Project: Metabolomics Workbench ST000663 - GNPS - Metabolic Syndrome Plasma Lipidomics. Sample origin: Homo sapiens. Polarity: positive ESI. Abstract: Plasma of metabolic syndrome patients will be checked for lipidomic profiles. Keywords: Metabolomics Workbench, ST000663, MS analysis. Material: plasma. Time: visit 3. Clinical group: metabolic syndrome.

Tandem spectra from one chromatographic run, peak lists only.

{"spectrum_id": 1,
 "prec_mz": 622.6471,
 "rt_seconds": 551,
 "mz": [622.643,604.640,268.300,354.376,286.310,605.592,548.575,282.315,620.620,443.335],
 "intensity": [100,29,26,7,5,3,2,1,1,1]}

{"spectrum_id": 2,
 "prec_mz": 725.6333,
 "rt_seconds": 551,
 "mz": [725.640,59.065,666.476,370.347,372.363,413.280,708.497,335.119,335.227,707.530],
 "intensity": [100,23,15,11,9,7,6,4,4,3]}

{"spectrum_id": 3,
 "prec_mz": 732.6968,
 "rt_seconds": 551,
 "mz": [732.694,184.073,88.113,370.352,369.347,371.359,697.613,715.604,161.128,367.329,646.664,264.278,243.222,370.167,337.271,667.409,628.658],
 "intensity": [100,32,19,15,10,7,7,4,3,2,2,2,2,2,2,1,1]}

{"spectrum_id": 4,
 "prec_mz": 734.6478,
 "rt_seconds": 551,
 "mz": [575.502,461.358,437.361,467.407,717.554,369.350,549.485,184.070,435.346,547.470,545.449,463.369,465.384,521.443,137.132,313.277],
 "intensity": [100,32,26,20,11,11,10,8,7,6,5,5,4,4,4,3]}

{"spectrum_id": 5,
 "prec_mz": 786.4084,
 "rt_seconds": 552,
 "mz": [786.409,184.071,769.649,489.394,491.399,493.406,769.636,517.424,243.207,698.662,135.113,597.498,571.472,569.454,493.430,545.445,183.176,125.002],
 "intensity": [100,23,10,7,6,6,6,5,4,3,2,2,2,2,2,1,1,1]}

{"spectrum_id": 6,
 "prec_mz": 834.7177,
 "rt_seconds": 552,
 "mz": [184.072,834.716,577.521,575.501,521.457,651.531,775.513,817.693,535.462,549.493,578.249,535.433,561.459,537.450,535.420,799.575,523.489,599.496],
 "intensity": [100,86,44,22,21,19,17,12,12,12,11,10,9,9,8,8,7,7]}

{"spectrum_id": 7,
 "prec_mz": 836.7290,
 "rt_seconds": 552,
 "mz": [836.720,563.462,537.449,549.484,591.495,565.480,523.466,577.517,517.419,819.700,819.655,184.074,541.410,716.451,819.730,253.215,834.030,521.462],
 "intensity": [100,30,30,25,19,16,7,6,6,5,5,4,2,2,2,2,2,2]}

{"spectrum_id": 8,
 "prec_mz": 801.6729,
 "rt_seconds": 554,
 "mz": [801.672,184.072,219.176,765.591,783.551,392.291,59.062,59.066,393.285,393.302,741.583,523.352,394.300,391.285,150.027],
 "intensity": [100,22,10,6,6,5,3,3,3,3,2,2,2,2,1]}

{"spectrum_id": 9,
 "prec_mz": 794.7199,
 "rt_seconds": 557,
 "mz": [184.072,794.715,102.131,712.594,759.559,446.988,88.108,699.251],
 "intensity": [100,88,48,39,33,12,11,8]}

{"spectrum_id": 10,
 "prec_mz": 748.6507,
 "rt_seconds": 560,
 "mz": [748.640,730.694,575.500,88.113,477.391,463.390,589.517,502.490,547.482,264.267,59.064,730.721,475.380,451.380,184.073,250.248,367.342,589.483],
 "intensity": [100,21,20,18,12,11,11,10,9,9,7,7,6,5,5,5,4,4]}

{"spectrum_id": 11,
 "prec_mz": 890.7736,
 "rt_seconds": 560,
 "mz": [890.771,855.739,573.484,601.516,577.511,599.499,591.489,593.501,592.500,590.482,575.501,603.524,873.738,837.732,617.499,576.505,602.518,261.221],
 "intensity": [100,79,26,24,24,20,16,13,12,11,11,9,9,7,7,6,6,6]}

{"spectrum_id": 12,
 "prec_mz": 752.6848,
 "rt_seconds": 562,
 "mz": [88.114,59.064,699.484,481.414,429.371,349.273,184.067,369.352,89.117],
 "intensity": [100,14,13,8,8,7,5,5,3]}
